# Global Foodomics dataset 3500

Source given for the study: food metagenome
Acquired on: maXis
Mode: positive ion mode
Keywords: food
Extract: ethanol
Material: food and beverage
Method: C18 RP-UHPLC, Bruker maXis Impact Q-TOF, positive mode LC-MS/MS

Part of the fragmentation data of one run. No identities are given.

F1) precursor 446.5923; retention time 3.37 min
  Peak m/z  rel. int.
   86.0937         21
  129.0990        100
  132.0979         13
  142.1185         48
  169.1303         39
  187.1396         44
  197.1239         29
  215.1347         23
  233.1447         17
  268.1588         12

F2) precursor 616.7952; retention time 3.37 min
  Peak m/z  rel. int.
  185.0879         11
  217.1134        100
  226.1136         11
  269.1013         24
  298.1701         13
  304.1434         21
  323.1647         32
  391.1636         14
  397.1576         27
  539.9938         14

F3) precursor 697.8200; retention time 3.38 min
  Peak m/z  rel. int.
  186.1202         11
  198.1188         12
  217.1132         62
  226.1137         71
  304.1449         16
  323.1643         13
  339.1952         30
  469.2192         12
  486.2456        100
  487.2480         26

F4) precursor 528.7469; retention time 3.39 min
  Peak m/z  rel. int.
   86.0949         26
  133.0570        100
  136.0720         99
  143.1147         25
  185.0870         22
  227.1081         83
  244.1340         46
  379.2003         18
  390.1684         16
  407.1929         29

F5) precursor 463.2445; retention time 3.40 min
  Peak m/z  rel. int.
   70.0642         10
   86.0946          7
  136.0726          3
  156.1339          4
  157.1290         17
  182.0759          4
  185.1221          2
  233.1230          3
  279.1270        100
  280.1303         19

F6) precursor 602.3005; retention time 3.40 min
  Peak m/z  rel. int.
   86.0935         12
  155.1142         21
  183.1074         16
  200.1346        100
  216.0928         29
  228.1290         39
  244.0866         45
  342.1685         16
  375.1782         21
  471.2110         14

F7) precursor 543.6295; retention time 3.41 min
  Peak m/z  rel. int.
  120.0773         40
  129.0988        100
  130.0458         38
  130.1025         13
  136.0734         36
  147.0718         50
  157.1299         17
  169.1297         13
  200.1343         23
  267.1435         12

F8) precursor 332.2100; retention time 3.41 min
  Peak m/z  rel. int.
   70.0641          3
   86.0946         36
   87.0980          3
  110.0685          9
  128.1035         17
  142.1185         15
  154.1188          6
  173.1239        100
  174.1279          6
  297.1386          6

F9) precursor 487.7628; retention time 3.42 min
  Peak m/z  rel. int.
  119.0453          7
  132.0976          6
  136.0718        100
  137.0750          9
  147.0403          8
  169.1290         12
  181.0924         14
  197.1237          5
  268.1338         12
  396.1881          6

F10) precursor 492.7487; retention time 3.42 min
  Peak m/z  rel. int.
   86.0945         62
  136.0718         71
  158.0756         43
  185.1606         71
  227.1078        100
  251.1329         76
  263.1317         58
  271.1590         39
  299.1522         67
  366.1569         50

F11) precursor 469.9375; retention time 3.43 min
  Peak m/z  rel. int.
  114.0879         50
  129.0989         38
  132.0980         28
  154.1181         46
  169.1284         46
  197.1233         31
  199.1393        100
  253.1474         48
  268.1581         37
  270.1747         32

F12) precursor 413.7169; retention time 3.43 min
  Peak m/z  rel. int.
  110.0678         33
  154.1179         35
  156.1340        100
  199.1035         16
  199.1377         28
  227.0972         26
  230.1080         22
  253.1486         22
  297.1378         27
  314.1639         15

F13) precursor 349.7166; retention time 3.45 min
  Peak m/z  rel. int.
   86.0942         60
  102.0518         15
  129.0968         22
  130.0822         40
  147.1086         54
  197.1236         18
  215.1330        100
  216.1365         15
  243.1277         26
  244.1582         98

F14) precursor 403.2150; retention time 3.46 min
  Peak m/z  rel. int.
   70.0641         22
   84.0782         26
   86.0941         23
  129.0984        100
  130.0459         95
  131.0770         50
  143.1140         27
  147.0720         39
  183.1440         27
  253.1584         30

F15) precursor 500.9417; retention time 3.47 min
  Peak m/z  rel. int.
   86.0941         12
  129.0981        100
  132.0975         17
  136.0712         62
  169.1285         22
  197.1233         13
  200.1328         16
  207.1068         15
  230.1315         14
  268.1575         16

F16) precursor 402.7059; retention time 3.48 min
  Peak m/z  rel. int.
   84.0424         20
   86.0941         30
  110.0681         48
  129.0981        100
  130.0452         78
  136.0712         38
  143.1137         28
  147.0719         40
  183.1442         21
  231.1164         21

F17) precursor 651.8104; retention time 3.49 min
  Peak m/z  rel. int.
  174.0896         15
  217.1117        100
  218.1148         11
  298.1682         16
  304.1419         21
  323.1609         26
  339.1382         12
  391.1602         21
  395.1791         13
  467.1934         29

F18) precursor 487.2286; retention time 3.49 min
  Peak m/z  rel. int.
  129.0980         17
  136.0713        100
  147.0387         11
  154.1186         15
  181.0912         11
  226.1115         11
  240.1266         11
  292.1204         13
  390.1531         14
  407.1793         10

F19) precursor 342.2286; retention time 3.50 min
  Peak m/z  rel. int.
   70.0636         19
   86.0946         14
  110.0682          2
  132.0993          2
  154.0831          2
  154.1176          3
  183.1437         10
  211.1366          3
  229.1475        100
  230.1499         11

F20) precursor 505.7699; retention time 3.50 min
  Peak m/z  rel. int.
  129.0981         45
  132.0728         45
  183.1431         26
  212.1208         30
  226.0755         28
  226.1477         64
  230.1316        100
  243.1019         36
  420.2369         28
  468.2559         31

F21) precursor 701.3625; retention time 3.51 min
  Peak m/z  rel. int.
  185.1594         74
  213.1537         63
  244.0854        100
  246.1367         42
  327.1918         69
  359.1090         56
  428.2043         34
  456.2330         43
  472.1916         38
  701.3615         54

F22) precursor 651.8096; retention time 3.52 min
  Peak m/z  rel. int.
  174.0875         22
  217.1116        100
  304.1390         27
  323.1611         37
  391.1623         25
  467.1929         31
  608.2927         21
  608.7980         26
  623.2953         33
  623.8038         23

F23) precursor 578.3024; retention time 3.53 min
  Peak m/z  rel. int.
   86.0935         29
  132.0966         46
  136.0706         27
  154.1174         94
  199.1362        100
  233.1413         63
  280.1085         55
  285.1145         27
  315.1262         41
  333.1370         29

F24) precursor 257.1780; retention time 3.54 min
  Peak m/z  rel. int.
   84.0780         45
   96.0784         11
  100.0720          9
  114.0884          8
  153.1324         12
  154.1170         58
  155.1183          9
  156.1323        100
  157.1367          7
  217.1488          7

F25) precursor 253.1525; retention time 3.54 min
  Peak m/z  rel. int.
   70.0635         16
  100.0714          9
  112.0831         14
  114.0879          6
  120.0764         27
  138.1234          9
  156.1329        100
  157.1361         10
  175.1133         21
  229.1223          7

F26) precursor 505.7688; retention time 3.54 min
  Peak m/z  rel. int.
  156.1328        100
  157.1361         16
  175.1141         14
  212.1223         14
  230.1312         36
  253.1571         24
  358.2332         54
  359.2358         10
  376.1880         12
  468.2535         10

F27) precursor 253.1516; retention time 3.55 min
  Peak m/z  rel. int.
   70.0632         23
  100.0722         11
  112.0830         16
  114.0866          9
  120.0761         33
  138.1217          9
  156.1325        100
  157.1357          8
  175.1122         19
  229.1212          6

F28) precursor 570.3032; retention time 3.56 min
  Peak m/z  rel. int.
  136.0706         44
  186.1171         28
  198.1165         18
  226.1105         54
  242.1414         19
  243.1259         19
  260.1514         20
  340.1752         16
  357.2011        100
  358.2040         19

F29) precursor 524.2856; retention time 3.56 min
  Peak m/z  rel. int.
  132.0967          7
  135.0623         31
  136.0697         31
  154.1172         22
  169.1270         10
  197.1219          7
  199.1370         36
  206.1102        100
  207.1129         16
  268.1572          9

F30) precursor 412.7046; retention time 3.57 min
  Peak m/z  rel. int.
   84.0786         35
  110.0677         21
  129.0976         48
  130.0606         19
  136.0704         67
  154.1163         19
  159.0858        100
  165.0481         41
  182.0763         17
  183.1417         18

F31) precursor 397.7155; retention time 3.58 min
  Peak m/z  rel. int.
   70.0629         21
   86.0930         26
  112.0819         26
  132.0962         38
  136.0702         22
  169.1275         36
  240.0884         27
  368.1903         36
  379.1584         34
  396.1842        100

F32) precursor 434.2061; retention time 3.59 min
  Peak m/z  rel. int.
   70.0633         16
   84.0788         18
  110.0668        100
  120.0742         17
  129.0972         86
  136.0702         14
  176.1111         32
  226.1105         22
  263.1285         84
  337.1390         12

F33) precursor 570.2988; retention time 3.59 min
  Peak m/z  rel. int.
  136.0702         59
  186.1158         29
  198.1165         20
  226.1099         57
  230.1300         23
  242.1407         22
  243.1253         21
  260.1503         20
  357.2001        100
  358.2033         19

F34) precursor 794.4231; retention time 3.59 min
  Peak m/z  rel. int.
  133.0552          2
  169.1271          2
  379.1583          2
  396.1845          6
  399.2463          2
  673.8157          3
  681.3426          4
  688.8237          3
  689.3221          2
  794.4227        100

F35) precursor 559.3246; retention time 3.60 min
  Peak m/z  rel. int.
   86.0932         41
  199.1731        100
  202.0746         59
  227.1667         46
  229.1099         16
  246.1355         24
  270.1350         42
  316.1386         41
  333.1646         32
  429.2195         19

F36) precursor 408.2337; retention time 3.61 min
  Peak m/z  rel. int.
   86.0932        100
   87.0964          5
  123.0401          3
  136.0699         23
  165.0478         16
  182.0734         21
  199.1722         65
  200.1756          6
  227.1660          9
  295.1536         15

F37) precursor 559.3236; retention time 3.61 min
  Peak m/z  rel. int.
   86.0931         49
  142.1166         35
  199.1726        100
  202.0742         57
  227.1659         48
  246.1356         23
  270.1341         40
  316.1380         36
  333.1644         32
  429.2179         18

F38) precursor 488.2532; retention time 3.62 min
  Peak m/z  rel. int.
   86.0932         49
  116.0654         30
  136.0698        100
  181.0518         36
  185.1575         49
  199.0621         56
  216.0898         38
  226.0736         80
  244.0828         92
  294.1348         57

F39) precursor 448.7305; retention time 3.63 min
  Peak m/z  rel. int.
   70.0631         19
  110.0670         76
  120.0752         23
  136.0702         30
  154.1164         97
  159.0849         36
  199.1355         54
  263.1293         63
  297.1329        100
  340.2100         21

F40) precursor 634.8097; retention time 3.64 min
  Peak m/z  rel. int.
   86.0930         31
  133.0549        100
  136.0698         45
  143.1118         18
  185.1572         42
  213.1511         21
  246.1341         18
  456.2748         28
  591.3373         13
  619.3314         17

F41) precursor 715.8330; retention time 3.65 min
  Peak m/z  rel. int.
  133.0552         46
  136.0696         19
  147.0703         17
  244.1191        100
  246.1337         16
  341.1688         78
  524.2968         19
  673.8140         23
  688.8170         20
  689.3181         20

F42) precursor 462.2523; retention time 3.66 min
  Peak m/z  rel. int.
   70.0629         18
  129.0970         61
  132.0716         42
  156.1317         19
  226.0736         29
  226.1459         76
  229.1461        100
  243.0995         27
  306.1335         32
  339.2272         28

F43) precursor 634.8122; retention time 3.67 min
  Peak m/z  rel. int.
   86.0930         37
  133.0553        100
  136.0704         54
  185.1578         58
  213.1511         28
  244.1553        100
  267.1590         70
  295.1552         54
  456.2770         23
  619.3326         20

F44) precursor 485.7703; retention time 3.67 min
  Peak m/z  rel. int.
   86.0937         67
  175.1126         74
  185.1579        100
  216.0898         22
  226.0723         22
  228.1257         25
  229.1445         25
  244.0830         82
  288.1913         26
  358.1241         40

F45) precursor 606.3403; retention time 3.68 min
  Peak m/z  rel. int.
  147.0704         30
  173.1219         96
  201.1159         40
  226.1102         52
  226.1466         62
  244.1198        100
  354.2000         46
  384.2098         37
  425.2351         64
  524.3000         80

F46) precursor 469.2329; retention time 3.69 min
  Peak m/z  rel. int.
   70.0639         14
  110.0684         58
  154.1188        100
  199.1395         62
  263.1329         49
  296.1524         10
  324.1725         15
  407.1821         14
  425.1933         61
  426.1974         16

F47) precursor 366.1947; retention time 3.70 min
  Peak m/z  rel. int.
   86.0946         42
  120.0776         72
  121.0812          7
  155.1133          6
  166.0821        100
  167.0862          9
  173.1252         23
  207.1082         26
  235.1022          8
  253.1123         40

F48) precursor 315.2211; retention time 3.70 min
  Peak m/z  rel. int.
   86.0941         18
  119.0458         11
  136.0717         71
  138.1236          9
  156.1346        100
  157.1369         11
  165.0503         13
  182.0763          8
  183.1447         37
  211.1389         16

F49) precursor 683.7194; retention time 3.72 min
  Peak m/z  rel. int.
  147.0744         21
  211.1051         17
  226.1156         18
  226.1530         17
  244.1258        100
  245.1293         14
  421.2380         13
  495.2878         17
  524.3140         13
  594.3554         27

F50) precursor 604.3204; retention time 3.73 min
  Peak m/z  rel. int.
  135.0658         14
  136.0733          7
  169.1311          4
  187.1057          4
  188.1061          4
  197.1266          3
  206.1151        100
  207.1184         14
  369.1774          6
  604.3201          8

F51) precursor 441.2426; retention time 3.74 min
  Peak m/z  rel. int.
   70.0649         28
   86.0953         52
  136.0737         94
  157.1315        100
  233.1250         84
  235.1405         44
  261.1202         47
  321.1519         51
  349.1831         31
  437.2463         90

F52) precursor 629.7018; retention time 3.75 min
  Peak m/z  rel. int.
  147.0742         32
  173.1261         40
  225.1567         38
  226.1159         35
  226.1523         51
  244.1263        100
  354.2099         26
  425.2464         28
  524.3136         33
  594.3535         30

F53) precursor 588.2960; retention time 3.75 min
  Peak m/z  rel. int.
  166.0838         29
  169.1312         87
  181.0946         15
  197.1257         69
  209.0893         21
  263.1357        100
  264.1388         16
  326.1670         60
  374.1665         11
  588.2958         24

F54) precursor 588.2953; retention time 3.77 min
  Peak m/z  rel. int.
   70.0648         12
  166.0834         29
  169.1311        100
  181.0943         19
  197.1256         73
  209.0888         21
  263.1354         94
  264.1386         15
  326.1668         55
  588.2953         20

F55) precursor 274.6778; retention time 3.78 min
  Peak m/z  rel. int.
   70.0650         30
   86.0952        100
  112.0851         41
  115.0848         22
  120.0790         40
  158.0909         25
  175.1161         96
  185.0998         28
  253.1628         63
  263.1357         19

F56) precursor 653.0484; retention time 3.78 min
  Peak m/z  rel. int.
  130.0840         28
  154.1201         32
  173.1257         25
  225.1564         51
  226.1150         25
  243.1670         23
  244.1256        100
  296.1926         31
  495.2863         28
  594.3544         40

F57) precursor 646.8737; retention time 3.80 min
  Peak m/z  rel. int.
  130.0478          4
  147.0739         24
  173.1255         10
  201.1201          8
  226.1518         14
  227.0993          7
  244.1258        100
  245.1287         13
  438.3024          4
  634.4204          9

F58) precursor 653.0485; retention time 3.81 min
  Peak m/z  rel. int.
  130.0842         38
  147.0745         28
  154.1193         29
  199.1404         24
  225.1566         54
  226.1527         30
  243.1665         32
  244.1255        100
  495.2852         38
  594.3527         45

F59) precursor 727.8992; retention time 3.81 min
  Peak m/z  rel. int.
  147.0739         13
  226.1512          7
  227.0994          6
  244.1255        100
  245.1285         12
  251.1352          3
  299.1549          3
  440.2435          3
  489.2323          3
  634.4202          8

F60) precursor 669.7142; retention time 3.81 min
  Peak m/z  rel. int.
  147.0738         21
  157.0948         26
  173.1253         32
  226.1161         31
  226.1508         36
  244.1252        100
  270.1777         39
  354.2092         33
  453.2767         25
  552.3438         40

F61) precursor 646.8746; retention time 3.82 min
  Peak m/z  rel. int.
  130.0481          4
  147.0741         24
  173.1260         13
  201.1209          8
  226.1521         18
  227.0996          7
  244.1261        100
  245.1288         12
  438.3027          4
  634.4207          8

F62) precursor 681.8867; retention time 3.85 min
  Peak m/z  rel. int.
  147.0723         20
  154.1185          5
  173.1241          6
  225.1536          4
  226.1503          4
  227.0968          6
  244.1230        100
  245.1259         13
  296.1898         11
  634.4143          4

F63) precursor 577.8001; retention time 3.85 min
  Peak m/z  rel. int.
   86.0947         22
  132.0983         38
  136.0715        100
  143.1147         30
  157.0935         10
  185.1605         46
  189.1189         41
  213.1530         15
  227.1074         18
  456.2830         31

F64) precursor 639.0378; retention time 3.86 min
  Peak m/z  rel. int.
  147.0720         27
  173.1238         39
  225.1539         38
  226.1131         37
  226.1498         33
  244.1233        100
  354.2050         31
  453.2703         34
  552.3375         40
  622.3779         18

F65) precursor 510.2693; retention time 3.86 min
  Peak m/z  rel. int.
   84.0787         38
  120.0770        100
  129.0974         77
  166.0822         97
  183.1452         49
  244.1239         27
  327.2310         26
  412.2344         29
  477.7509         28
  497.2355         25

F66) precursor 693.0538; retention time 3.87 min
  Peak m/z  rel. int.
  130.0832         16
  136.0716         43
  147.0725         27
  217.1127         18
  225.1549         17
  226.1497         16
  244.1228        100
  296.1179         30
  424.2437         16
  622.3763         18

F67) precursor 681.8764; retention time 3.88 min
  Peak m/z  rel. int.
  130.0805          8
  147.0704         22
  225.1508         11
  226.1469         11
  227.0933          6
  243.1604          8
  244.1195        100
  245.1221         12
  253.1446          6
  634.4045          8

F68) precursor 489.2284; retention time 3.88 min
  Peak m/z  rel. int.
  101.0665         14
  120.0759         48
  166.0795         60
  237.1134         14
  255.0986         19
  272.1245         68
  315.1647         37
  375.1664         35
  403.1603        100
  404.1640         21

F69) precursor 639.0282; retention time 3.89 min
  Peak m/z  rel. int.
  173.1217         30
  225.1507         32
  226.1091         73
  226.1461         44
  244.1196        100
  256.1558         34
  354.1992         37
  357.2003         87
  453.2636         34
  552.3299         30

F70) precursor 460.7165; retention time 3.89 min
  Peak m/z  rel. int.
  180.0953         30
  198.1044         51
  216.1139         90
  234.1242         34
  245.1032        100
  249.1505         34
  279.1589         37
  297.1693         76
  325.1628         32
  396.1967         38

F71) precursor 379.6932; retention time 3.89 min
  Peak m/z  rel. int.
   70.0629         43
   72.0785         22
  120.0758         51
  141.0960         46
  169.0903         41
  171.1422         95
  199.1360         80
  217.1247         61
  245.1040        100
  270.1697         19

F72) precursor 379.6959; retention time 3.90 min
  Peak m/z  rel. int.
   70.0634         48
   72.0790         31
  120.0764         58
  141.0972         47
  169.0911         42
  171.1433        100
  199.1374         82
  217.1262         61
  245.1057         92
  270.1723         19

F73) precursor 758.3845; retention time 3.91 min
  Peak m/z  rel. int.
  199.1374         11
  217.1263         15
  245.1057        100
  246.1089         13
  392.1692         10
  489.2188         39
  490.2217         11
  514.2856          9
  560.2541         15
  758.3844         15

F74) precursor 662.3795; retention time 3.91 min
  Peak m/z  rel. int.
  130.0820         32
  154.1172         40
  199.1366         31
  225.1525         49
  226.1111         27
  244.1213        100
  296.1878         27
  424.2420         29
  523.3077         27
  622.3725         37

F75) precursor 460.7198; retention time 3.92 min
  Peak m/z  rel. int.
  120.0765         22
  198.1059         55
  206.1099         37
  216.1153         74
  245.1055        100
  279.1605         28
  297.1709         79
  315.1812         25
  325.1656         33
  396.2016         44

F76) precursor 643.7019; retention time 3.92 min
  Peak m/z  rel. int.
  157.0918         43
  198.1176         12
  226.1111         44
  243.1269         13
  256.1569         42
  260.1518         16
  284.1511         12
  340.1755         13
  357.2018        100
  358.2054         31

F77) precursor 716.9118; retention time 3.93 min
  Peak m/z  rel. int.
  130.0836          7
  147.0736         18
  154.1192          6
  225.1551          6
  227.0988          6
  243.1660          7
  244.1248        100
  245.1284         12
  296.1920         13
  341.1770          7

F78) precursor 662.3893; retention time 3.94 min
  Peak m/z  rel. int.
  130.0826         37
  154.1198         36
  199.1408         28
  225.1550         29
  226.1141         38
  226.1517         32
  243.1655         34
  244.1247        100
  424.2467         33
  622.3822         30

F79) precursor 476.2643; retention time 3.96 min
  Peak m/z  rel. int.
  114.0898        100
  115.0915          9
  136.0737         16
  156.1365         13
  227.1729         20
  233.1254         30
  235.1415          9
  261.1207         20
  321.1524         12
  437.2460          8

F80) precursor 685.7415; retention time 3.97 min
  Peak m/z  rel. int.
  154.1198         52
  199.1413         45
  213.1581         44
  225.1582         45
  226.1158         50
  229.1515         46
  244.1269        100
  296.1925         46
  314.2041         61
  424.2487         41

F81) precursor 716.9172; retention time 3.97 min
  Peak m/z  rel. int.
  147.0742         13
  154.1210          8
  217.1179         11
  227.1008         12
  244.1261        100
  245.1289         21
  296.1947         10
  341.1786         77
  342.1807         12
  457.2595         13

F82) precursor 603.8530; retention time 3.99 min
  Peak m/z  rel. int.
  169.0947         20
  186.1215         74
  217.1528         20
  226.1162         57
  314.2043        100
  315.2065         20
  339.2007         22
  468.2416         31
  497.2980         52
  497.7997         36

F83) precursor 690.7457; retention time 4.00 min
  Peak m/z  rel. int.
  147.0746         15
  154.1204         22
  156.1362        100
  199.1417         16
  226.1157         16
  244.1266         72
  245.1304         13
  296.1948         18
  424.2511         13
  594.3562         18

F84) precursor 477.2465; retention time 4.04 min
  Peak m/z  rel. int.
   86.0957         38
  175.1163         42
  192.0636         34
  253.1632         34
  288.1998         49
  305.1578         45
  322.1841         77
  401.2822         38
  435.2281         63
  435.2675        100

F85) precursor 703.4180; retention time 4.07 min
  Peak m/z  rel. int.
   86.0954          5
  147.0746         20
  154.1214          5
  201.1213          7
  226.1519          8
  244.1269        100
  245.1302         13
  296.1937          9
  622.3871          6
  634.4202          7

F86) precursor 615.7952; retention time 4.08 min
  Peak m/z  rel. int.
  136.0743         33
  142.1207        100
  143.1222         12
  226.1173          7
  245.1109         32
  246.1133          7
  255.2039          6
  292.1259          7
  390.1642          7
  407.1891          7

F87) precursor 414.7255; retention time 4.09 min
  Peak m/z  rel. int.
   70.0651          7
  120.0794          7
  142.1209        100
  143.1237         10
  217.1311          3
  241.1884         21
  242.1914          3
  245.1111         15
  269.1834         15
  340.2198         11

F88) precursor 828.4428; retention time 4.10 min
  Peak m/z  rel. int.
  142.1210         36
  241.1889         19
  245.1111        100
  246.1145         11
  269.1834         25
  340.2201         41
  489.2299         60
  490.2333         17
  560.2662         23
  584.3391         11

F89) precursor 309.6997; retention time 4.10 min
  Peak m/z  rel. int.
   86.0958          9
  100.0751          8
  112.0852          7
  120.0793          7
  156.1366        100
  157.1402          8
  175.1167         14
  253.1636          9
  288.2003         22
  305.1583         10

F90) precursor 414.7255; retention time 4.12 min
  Peak m/z  rel. int.
   70.0651          7
  120.0793          7
  142.1209        100
  143.1239         10
  169.0952          3
  217.1304          3
  241.1886         18
  245.1105         13
  269.1831         15
  340.2199         16

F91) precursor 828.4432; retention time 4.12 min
  Peak m/z  rel. int.
  142.1210         37
  241.1888         15
  245.1111        100
  269.1832         20
  340.2200         40
  489.2300         59
  490.2330         17
  560.2665         24
  584.3387         20
  828.4429         13

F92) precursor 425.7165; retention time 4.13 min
  Peak m/z  rel. int.
  120.0790          8
  124.1102          7
  142.1206        100
  143.1232          7
  241.1888          3
  282.1778          6
  356.1524          4
  395.2656          3
  409.2179         16
  410.2183          3

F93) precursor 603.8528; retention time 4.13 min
  Peak m/z  rel. int.
  129.1010         23
  157.0953        100
  197.1258         22
  226.1157         49
  244.1640         55
  256.1627         76
  339.2006         26
  462.2766         26
  468.2414         65
  581.3262         21

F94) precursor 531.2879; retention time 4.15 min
  Peak m/z  rel. int.
   70.0648         12
  217.1307          9
  245.1107        100
  246.1140         13
  259.1525         17
  287.1472         10
  386.2155         10
  403.2411         10
  474.3154         16
  502.3097         16

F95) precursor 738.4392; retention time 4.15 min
  Peak m/z  rel. int.
  129.0992          5
  147.0746         18
  156.1365         44
  226.1525          9
  227.1014          8
  244.1262        100
  245.1288         13
  253.1525         11
  271.1617         10
  634.4260         12

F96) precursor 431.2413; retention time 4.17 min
  Peak m/z  rel. int.
   86.0957         13
  126.0896         33
  154.0843        100
  155.0875          9
  172.0950         40
  175.1173          8
  183.1103          9
  200.1375         21
  305.1575         12
  322.1847          9

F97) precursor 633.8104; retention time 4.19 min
  Peak m/z  rel. int.
  213.0843         13
  230.1112        100
  231.1130          9
  341.1481          6
  343.1612         12
  346.1720          6
  361.1739          7
  371.1577         13
  403.1938          8
  613.3264          7

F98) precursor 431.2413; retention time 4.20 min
  Peak m/z  rel. int.
   86.0958          8
  126.0898         30
  154.0845        100
  155.0871          7
  172.0950         47
  183.1103         10
  200.1375         19
  227.0998         10
  305.1581         12
  322.1846          8

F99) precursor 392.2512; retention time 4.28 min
  Peak m/z  rel. int.
   86.0954         16
  103.0535          2
  120.0793        100
  121.0829          9
  132.1008          2
  233.1627         20
  234.1665          3
  245.1839          5
  261.1564          2

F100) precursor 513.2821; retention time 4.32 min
  Peak m/z  rel. int.
  120.0789         12
  156.1368        100
  171.1496          9
  217.1321         13
  245.1118         31
  271.1646         10
  342.1766         15
  427.2638          9
  455.2616         13
  472.2853          9

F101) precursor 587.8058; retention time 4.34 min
  Peak m/z  rel. int.
   70.0648         11
  142.1209         65
  213.0844         17
  217.1310         13
  230.1111        100
  231.1137         11
  245.1256         12
  305.1832         17
  333.1782         20
  403.1938         15

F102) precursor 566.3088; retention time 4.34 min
  Peak m/z  rel. int.
   70.0649         11
  200.1372         39
  228.1318         21
  229.1523         28
  245.1111        100
  246.1142         13
  329.1940          9
  445.2912          7
  473.2817          7
  544.3568         11

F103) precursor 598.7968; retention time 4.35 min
  Peak m/z  rel. int.
  142.1209        100
  143.1247         10
  217.1328          3
  230.1110         22
  231.1138          3
  305.1836         11
  333.1784          7
  403.1951          3
  432.7106          4
  433.2106          3

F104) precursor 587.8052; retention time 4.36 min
  Peak m/z  rel. int.
   70.0646         18
  142.1211         78
  213.0852         19
  217.1313         20
  230.1111        100
  231.1133         15
  256.1266         15
  305.1824         26
  333.1779         24
  403.1924         15

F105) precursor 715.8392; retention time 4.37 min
  Peak m/z  rel. int.
  120.0797          6
  233.1258         11
  279.1312        100
  280.1338         18
  450.1955          5
  539.2456          6
  548.2421          6
  560.2406          5
  578.2523         12
  695.3086          6

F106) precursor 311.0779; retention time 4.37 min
  Peak m/z  rel. int.
   92.0480         13
  108.0429         35
  141.0523         13
  154.0594         18
  155.0671          9
  156.0096         36
  156.0749        100
  218.0236         12
  245.1017         12
  311.0767         19

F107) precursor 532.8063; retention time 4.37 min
  Peak m/z  rel. int.
   70.0654          7
  114.0898        100
  115.0933          9
  136.0745         16
  156.1374          9
  227.1724         24
  233.1266         26
  239.1482          9
  261.1207         23
  405.7256          8

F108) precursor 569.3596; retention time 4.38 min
  Peak m/z  rel. int.
  183.1468         11
  200.1375        100
  201.1398         10
  228.1313         52
  229.1530         74
  230.1544         11
  245.1108          9
  341.2165         10
  342.2346         10
  351.2019          9

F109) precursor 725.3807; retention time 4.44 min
  Peak m/z  rel. int.
  136.0739         10
  173.1268         19
  201.1215         61
  202.1243          7
  263.1367        100
  264.1399         16
  300.1890         55
  301.1921         10
  426.1988         24
  463.2511          9

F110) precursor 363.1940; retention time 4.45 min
  Peak m/z  rel. int.
   70.0657          7
   86.0956         12
  120.0795         28
  136.0737         41
  142.1232          5
  173.1269        100
  174.1291         11
  201.1209         51
  202.1245          7
  263.1365         16

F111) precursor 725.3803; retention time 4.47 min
  Peak m/z  rel. int.
  136.0737         11
  173.1259         22
  201.1217         69
  233.1258         11
  261.1206         10
  263.1364        100
  264.1390         16
  300.1888         61
  301.1935          9
  426.1976         23

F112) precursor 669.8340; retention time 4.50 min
  Peak m/z  rel. int.
  120.0791          6
  156.1364         38
  233.1262         11
  279.1314        100
  280.1344         16
  298.1734         14
  412.2152         16
  429.2412         17
  540.2725         40
  541.2754         12

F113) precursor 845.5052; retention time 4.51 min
  Peak m/z  rel. int.
  183.1474         15
  211.1416         24
  339.1990         38
  452.2830         34
  502.2609         20
  601.3271         13
  615.3457         27
  714.4125         23
  715.4138         10
  845.5050        100

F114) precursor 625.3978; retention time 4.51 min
  Peak m/z  rel. int.
  219.1102          5
  271.1731          3
  332.1943          3
  477.9839          4
  512.3137          8
  540.0012         12
  558.0118          5
  622.0231        100
  623.0259         24
  625.3976         29

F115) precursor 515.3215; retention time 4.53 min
  Peak m/z  rel. int.
  130.0482         59
  147.0746         73
  166.0595         24
  183.1472         34
  211.1422         42
  223.1517         24
  234.1213         24
  251.1473        100
  364.2317         79
  376.1944         29

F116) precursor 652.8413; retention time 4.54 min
  Peak m/z  rel. int.
  120.0796         14
  136.0743         10
  173.1269         27
  201.1207         46
  213.0858         16
  217.1308         10
  230.1107        100
  231.1127         14
  245.1265         14
  300.1888         22

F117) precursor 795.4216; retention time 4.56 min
  Peak m/z  rel. int.
  225.1571         25
  243.1677         36
  253.1521         72
  263.1364         92
  271.1624         77
  352.2198         82
  370.2306        100
  426.1987         53
  515.2814         23
  533.2924         34

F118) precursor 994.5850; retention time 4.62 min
  Peak m/z  rel. int.
  340.1587         47
  453.2420         73
  566.3242         68
  635.3455         36
  653.3558         71
  748.4290         39
  766.4390        100
  767.4414         38
  794.4697         39
  994.5845         82
